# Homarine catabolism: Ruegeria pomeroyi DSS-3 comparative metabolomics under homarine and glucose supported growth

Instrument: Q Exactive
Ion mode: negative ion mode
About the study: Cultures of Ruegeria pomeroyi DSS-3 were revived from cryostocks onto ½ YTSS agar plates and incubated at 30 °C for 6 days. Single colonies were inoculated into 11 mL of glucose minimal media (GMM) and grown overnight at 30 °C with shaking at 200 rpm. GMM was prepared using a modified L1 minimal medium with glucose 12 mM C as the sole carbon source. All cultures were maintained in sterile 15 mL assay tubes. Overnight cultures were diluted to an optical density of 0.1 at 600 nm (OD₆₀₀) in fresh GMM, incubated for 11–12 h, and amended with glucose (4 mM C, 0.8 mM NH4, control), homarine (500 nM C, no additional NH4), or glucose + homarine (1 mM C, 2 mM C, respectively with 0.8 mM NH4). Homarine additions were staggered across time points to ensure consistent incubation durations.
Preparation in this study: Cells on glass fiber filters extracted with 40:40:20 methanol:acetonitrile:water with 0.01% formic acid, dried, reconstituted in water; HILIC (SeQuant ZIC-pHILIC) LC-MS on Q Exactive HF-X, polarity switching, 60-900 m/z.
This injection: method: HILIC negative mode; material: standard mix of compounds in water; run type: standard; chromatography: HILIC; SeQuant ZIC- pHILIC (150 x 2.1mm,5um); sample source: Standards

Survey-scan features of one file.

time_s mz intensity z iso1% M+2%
903 74.993 4.9e5 - - -
904 81.045 5.2e5 - - -
909 107.035 1.1e6 - - -
909 109.039 9.1e5 - - -
909 116.927 6.9e5 - - -
912 61.987 1.4e6 - - -
916 116.927 9.2e5 - - -
922 83.024 1.1e6 - - -
922 109.039 1.0e6 - - -
922 132.056 7.8e5 - - -
922 91.029 6.2e5 - - -
922 81.045 6.0e5 - - -
922 145.051 4.9e5 - - -
923 107.035 5.0e5 1 11 -
925 90.970 4.9e5 - - -
930 109.039 5.8e5 - - -
931 74.993 5.1e5 - - -
932 76.969 7.2e5 - - -
932 80.964 6.3e5 - - -
935 61.987 1.7e6 - - -
935 90.970 6.1e5 - - -
936 80.964 5.9e5 - - -
940 116.927 1.1e6 - - -
940 109.040 8.1e5 1 5 -
940 81.045 5.1e5 - - -
942 90.970 4.8e5 - - -
945 194.905 5.4e5 - - -
948 80.964 5.0e5 - - -
948 90.970 4.8e5 - - -
950 76.969 6.6e5 - - -
963 80.964 8.2e5 - - -
963 90.970 5.3e5 - - -
964 74.993 5.4e5 - - -
967 109.039 6.4e5 - - -
967 81.045 4.7e5 - - -
968 83.024 7.7e5 - - -
971 116.927 9.6e5 - - -
972 76.969 5.9e5 - - -
976 80.964 4.7e5 - - -
977 81.045 4.6e5 - - -
978 96.959 5.4e5 - - -
983 61.987 1.3e6 - - -
983 107.035 9.8e5 - - -
983 109.039 8.0e5 - - -
983 81.045 4.8e5 - - -
984 80.964 5.3e5 - - -
987 74.993 5.6e5 - - -
992 90.970 5.5e5 - - -
998 96.959 4.7e5 - - -
1001 83.024 8.3e5 1 3 -
1001 81.045 5.2e5 - - -
1002 80.964 5.2e5 - - -
1008 107.035 6.8e5 - - -
1010 91.029 4.9e5 - - -
1014 109.040 8.2e5 - - -
1014 76.969 4.7e5 - - -
1020 74.993 6.2e5 - - -
1020 80.964 4.8e5 - - -
1021 83.024 7.2e5 - - -
1023 109.039 8.1e5 - - -
1033 74.993 5.9e5 - - -
1034 83.024 8.3e5 - - -
1035 109.039 8.8e5 - - -
1036 90.970 5.9e5 - - -
1038 80.964 5.3e5 - - -
1045 109.039 7.6e5 - - -
1046 74.993 5.6e5 - - -
1059 132.056 5.1e5 - - -
1059 74.993 6.0e5 - - -
1060 80.964 5.6e5 - - -
1062 90.970 5.8e5 - - -
1067 109.039 9.9e5 - - -
1067 81.045 5.0e5 - - -
1072 74.993 5.9e5 - - -
1077 132.056 5.6e5 - - -
1086 74.993 6.0e5 - - -
1090 83.024 1.1e6 - - -
1093 80.964 5.3e5 - - -
1095 74.993 5.8e5 - - -
1097 132.056 7.6e5 - - -
1098 107.035 1.3e6 - - -
1107 83.024 1.2e6 - - -
1107 91.029 5.7e5 - - -
1107 68.013 5.1e5 - - -
1107 81.045 5.0e5 - - -
1117 96.959 6.6e5 - - -
1117 80.964 4.8e5 - - -
1129 132.056 6.2e5 - - -
1130 80.964 5.3e5 - - -
1135 74.993 7.1e5 - - -
1135 90.970 6.6e5 - - -
1139 81.045 4.9e5 - - -
1161 83.024 1.1e6 - - -
1163 61.987 8.7e5 - - -
1164 83.024 7.1e5 - - -
1164 74.993 6.3e5 - - -
1172 83.024 8.6e5 - - -
1177 83.024 7.0e5 - - -
1182 83.024 1.1e6 - - -
1182 91.029 5.9e5 - - -
1189 80.964 4.8e5 - - -
1190 74.993 7.0e5 - - -
1205 83.024 1.0e6 - - -
1217 74.993 7.5e5 - - -
1222 80.964 5.1e5 - - -
1224 132.056 7.3e5 - - -
1227 83.024 1.1e6 - - -
1227 91.029 5.9e5 1 6 -
1232 83.024 1.2e6 - - -
1237 132.056 6.5e5 - - -
1244 83.024 1.2e6 - - -
1244 68.013 6.0e5 - - -
1244 81.045 5.1e5 - - -
1247 132.056 5.8e5 - - -
1252 74.993 7.4e5 - - -
1252 132.056 7.3e5 - - -
1258 83.024 8.7e5 - - -
1264 109.039 1.3e6 - - -
1264 83.024 1.2e6 - - -
1266 107.035 6.5e5 - - -
1284 74.993 7.3e5 - - -
1288 81.045 4.7e5 - - -
1292 91.029 7.1e5 1 7 -
1293 132.056 8.5e5 - - -
1293 136.051 5.0e5 - - -
1299 81.045 4.9e5 - - -
1301 91.029 7.1e5 - - -
1301 122.035 5.1e5 - - -
1301 92.024 4.8e5 - - -
1304 80.964 4.7e5 - - -
1311 81.045 5.4e5 - - -
1311 82.029 5.2e5 1 9 -
1313 80.964 7.8e5 - - -
1314 61.987 9.4e5 - - -
1317 83.024 2.1e6 - - -
1317 68.013 9.9e5 - - -
1317 91.029 9.1e5 - - -
1317 82.029 5.9e5 - - -
1318 74.993 8.2e5 - - -
1318 80.964 6.6e5 - - -
1319 61.017 4.7e5 - - -
1322 74.993 8.1e5 - - -
1323 61.987 9.6e5 - - -
1327 80.964 5.7e5 - - -
1332 81.045 5.3e5 - - -
1338 91.029 8.6e5 - - -
1338 82.029 5.9e5 - - -
1338 81.045 5.0e5 - - -
1338 80.964 4.8e5 - - -
1347 82.029 6.3e5 - - -
1347 81.045 5.1e5 - - -
1347 91.029 9.4e5 - - -
1358 91.029 7.1e5 - - -
1358 82.029 4.9e5 - - -
1364 82.029 5.2e5 - - -
1365 94.992 4.8e5 - - -
1367 91.029 7.7e5 - - -
1368 81.045 5.4e5 - - -
1368 80.964 5.0e5 - - -
1371 136.051 7.1e5 - - -
1371 94.992 5.7e5 - - -
1372 91.029 1.1e6 - - -
1373 122.035 8.8e5 - - -
1373 82.029 8.3e5 - - -
1373 81.045 6.9e5 - - -
1373 107.024 6.3e5 - - -
1385 66.008 5.9e5 - - -
1386 82.029 7.8e5 - - -
1390 136.051 1.1e6 - - -
1391 107.024 8.5e5 - - -
1391 98.024 8.3e5 - - -
1393 61.987 6.2e5 - - -
1398 107.024 9.4e5 - - -
1398 125.035 8.1e5 - - -
1398 81.045 7.5e5 - - -
1400 94.992 7.3e5 - - -
1401 80.964 7.8e5 - - -
1401 75.008 6.5e5 - - -
1402 65.013 1.7e6 - - -
1402 107.024 1.5e6 - - -
1402 66.009 1.2e6 - - -
1402 65.997 1.1e6 - - -
1402 111.019 8.8e5 - - -
1403 90.970 1.4e6 - - -
1403 86.023 1.1e6 - - -
1403 108.019 9.0e5 1 6 -
1403 105.045 8.4e5 - - -
1405 125.034 1.1e6 - - -
1406 74.993 1.3e6 - - -
1406 124.050 8.4e5 - - -
1406 75.007 7.1e5 - - -
1406 131.035 6.9e5 1 9 -
1407 107.035 2.6e6 - - -
1407 95.024 1.3e6 - - -
1407 121.040 1.0e6 - - -
1407 81.045 7.8e5 - - -
1408 137.035 8.0e5 - - -
1408 61.987 7.2e5 - - -
1408 132.056 1.8e6 - - -
1408 86.023 1.3e6 1 6 -
1408 97.039 8.9e5 - - -
1408 96.008 8.5e5 - - -
1408 119.024 7.7e5 - - -
1408 93.008 7.7e5 - - -
1409 92.024 1.8e6 - - -
1410 107.024 1.8e6 - - -
1410 65.997 1.2e6 - - -
1410 99.019 1.2e6 - - -
1410 81.045 9.7e5 1 6 -
1410 113.034 8.4e5 - - -
1410 69.008 7.6e5 - - -
1410 114.018 6.4e5 - - -
1410 72.992 5.5e5 - - -
1412 74.023 9.1e5 - - -
1414 105.045 8.2e5 - - -
1418 66.008 1.9e6 - - -
1418 95.024 1.7e6 - - -
1418 140.045 7.6e5 - - -
1419 121.040 1.2e6 - - -
1419 76.987 1.0e6 - - -
1421 124.050 8.6e5 - - -
1422 107.024 2.0e6 - - -
1422 125.035 1.8e6 - - -
1422 65.997 1.5e6 - - -
1422 76.987 1.3e6 - - -
1422 74.023 1.2e6 - - -
1422 73.016 9.6e5 - - -
1422 150.066 8.0e5 - - -
1422 72.992 6.6e5 - - -
1425 93.008 1.1e6 - - -
1425 119.024 1.0e6 - - -
1425 74.023 1.2e6 - - -
1425 81.045 9.7e5 - - -
1427 97.039 1.1e6 - - -
1427 96.008 1.1e6 - - -
1427 123.019 8.0e5 - - -
1428 114.018 8.3e5 - - -
1432 61.987 9.6e5 - - -
1434 72.992 7.9e5 - - -
1435 99.019 1.6e6 - - -
1435 66.009 1.4e6 - - -
1435 113.034 1.3e6 - - -
1435 74.993 1.3e6 - - -
1435 118.040 7.8e5 - - -
1435 121.051 6.9e5 - - -
1435 178.061 5.8e5 - - -
1435 82.040 5.6e5 - - -
1435 187.062 4.9e5 - - -
1436 106.040 7.8e6 - - -
1436 122.035 3.4e6 - - -
1436 65.013 2.4e6 - - -
1436 148.051 2.3e6 - - -
1436 134.035 1.9e6 - - -
1436 132.056 1.6e6 - - -
1436 121.040 1.4e6 - - -
1436 119.024 1.3e6 - - -
1436 145.051 1.2e6 - - -
1436 163.062 1.1e6 - - -
1436 105.045 1.1e6 - - -
1436 123.019 1.1e6 - - -
1436 61.987 9.2e5 - - -
1436 94.992 9.1e5 - - -
1436 123.055 7.6e5 - - -
1436 149.046 6.9e5 - - -
1436 130.040 6.8e5 1 14 -
1436 161.046 6.6e5 - - -
1436 90.009 6.4e5 - - -
1436 160.051 5.6e5 - - -
1436 133.051 5.6e5 - - -
1436 133.040 5.2e5 - - -
1436 116.024 4.9e5 - - -
1437 120.056 7.5e5 - - -
1439 138.066 5.2e5 - - -
1440 99.019 1.8e6 - - -
1440 66.009 1.7e6 - - -
1440 110.035 1.3e6 - - -
1440 93.008 1.2e6 - - -
1440 124.050 9.7e5 1 9 -
1440 67.029 5.3e5 - - -
1440 80.964 1.2e6 - - -
1440 74.993 1.2e6 - - -
1440 94.029 6.9e5 - - -
1441 76.987 1.7e6 - - -
1441 61.987 1.1e6 - - -
1441 81.045 1.1e6 - - -
1441 110.035 1.0e6 - - -
1442 90.970 1.5e6 - - -
1445 99.019 1.8e6 - - -
1445 96.008 1.6e6 - - -
1445 120.019 6.3e5 - - -
1445 179.057 5.4e5 - - -
1446 91.029 3.1e6 - - -
1446 134.035 1.9e6 1 10 5
1446 111.055 6.0e5 - - -
1446 154.061 5.1e5 - - -
1447 166.061 8.3e5 - - -
1447 85.003 6.7e5 - - -
1447 146.035 6.0e5 - - -
1448 123.019 9.5e5 1 8 -
1448 72.008 6.2e5 - - -
1453 76.987 2.3e6 - - -
1453 74.993 1.2e6 - - -
1453 164.046 1.0e6 - - -
1453 155.045 5.8e5 - - -
1454 83.024 9.8e6 - - -
1454 109.040 7.6e6 - - -
1454 107.024 2.9e6 - - -
1454 136.051 2.8e6 - - -
1454 82.029 2.4e6 - - -
1454 99.019 2.3e6 - - -
1454 66.009 2.1e6 - - -
1454 108.019 1.8e6 - - -
1454 137.035 1.7e6 - - -
1454 97.039 1.5e6 - - -
1454 114.018 1.3e6 - - -
1454 138.030 1.1e6 - - -
1454 123.019 1.0e6 - - -
1454 124.051 1.0e6 - - -
1454 140.046 9.9e5 - - -
1454 175.062 9.4e5 - - -
1454 150.030 9.4e5 - - -
1454 127.050 8.4e5 - - -
1454 110.024 7.0e5 - - -
1454 94.003 6.8e5 - - -
1454 98.035 5.9e5 - - -
1454 135.019 5.7e5 - - -
1456 94.992 8.1e5 - - -
1460 74.993 1.1e6 - - -
1461 66.009 1.7e6 - - -
1461 97.039 1.4e6 - - -
1462 80.964 9.8e5 - - -
1462 81.045 9.8e5 1 8 -
1465 72.992 1.4e6 - - -
1465 121.040 1.4e6 - - -
1465 119.024 1.2e6 - - -
1465 61.987 1.2e6 - - -
1465 93.008 1.2e6 - - -
1466 98.024 4.1e6 - - -
1466 86.024 2.5e6 1 4 -
1466 92.024 2.4e6 1 5 -
1466 100.003 1.1e6 - - -
1466 110.035 1.0e6 - - -
1466 84.008 8.7e5 - - -
1466 84.019 6.7e5 - - -
1466 129.029 5.6e5 - - -
1466 153.030 5.2e5 - - -
1466 112.039 5.0e5 - - -
1467 95.024 2.6e6 - - -
1467 125.035 2.4e6 1 6 -
1467 111.019 2.1e6 - - -
1467 113.034 1.9e6 - - -
1467 73.016 1.9e6 - - -
1467 97.039 1.5e6 - - -
1467 114.018 1.2e6 - - -
1467 76.003 7.3e5 - - -
1467 126.030 6.2e5 - - -
1467 168.041 4.9e5 - - -
1468 94.992 8.1e5 - - -
1468 141.030 7.5e5 - - -
1470 80.964 1.1e6 - - -
1470 119.024 1.2e6 - - -
1472 68.013 8.3e6 - - -
1472 66.009 2.2e6 - - -
1472 96.008 2.0e6 - - -
1472 152.046 1.3e6 - - -
1472 85.003 1.2e6 - - -
1472 139.050 8.6e5 - - -
1472 115.014 6.0e5 - - -
1472 102.018 5.8e5 - - -
1477 123.019 1.0e6 1 8 -
1482 96.008 1.6e6 - - -
1482 93.008 9.4e5 - - -
1483 61.987 1.3e6 - - -
1483 121.040 1.3e6 - - -
1483 74.993 9.7e5 - - -
1486 80.964 1.1e6 - - -
1488 66.009 1.4e6 - - -
1489 81.045 9.2e5 - - -
1490 93.008 9.6e5 - - -
1491 97.039 1.3e6 - - -
1492 96.008 1.9e6 - - -
1492 66.009 1.4e6 - - -
1492 110.035 1.1e6 1 6 -
1492 123.019 9.6e5 - - -
1492 100.003 9.4e5 - - -
1493 99.019 2.0e6 - - -
1493 114.018 1.2e6 - - -
1493 119.024 1.1e6 - - -
1493 124.051 9.6e5 1 8 -
1493 129.029 5.1e5 - - -
1493 87.019 4.6e5 - - -
1495 96.008 1.7e6 - - -
1495 66.009 1.5e6 - - -
1495 72.992 1.3e6 - - -
1495 123.019 9.3e5 - - -
1496 93.008 1.1e6 - - -
1496 80.964 1.0e6 - - -
1496 81.045 8.5e5 - - -
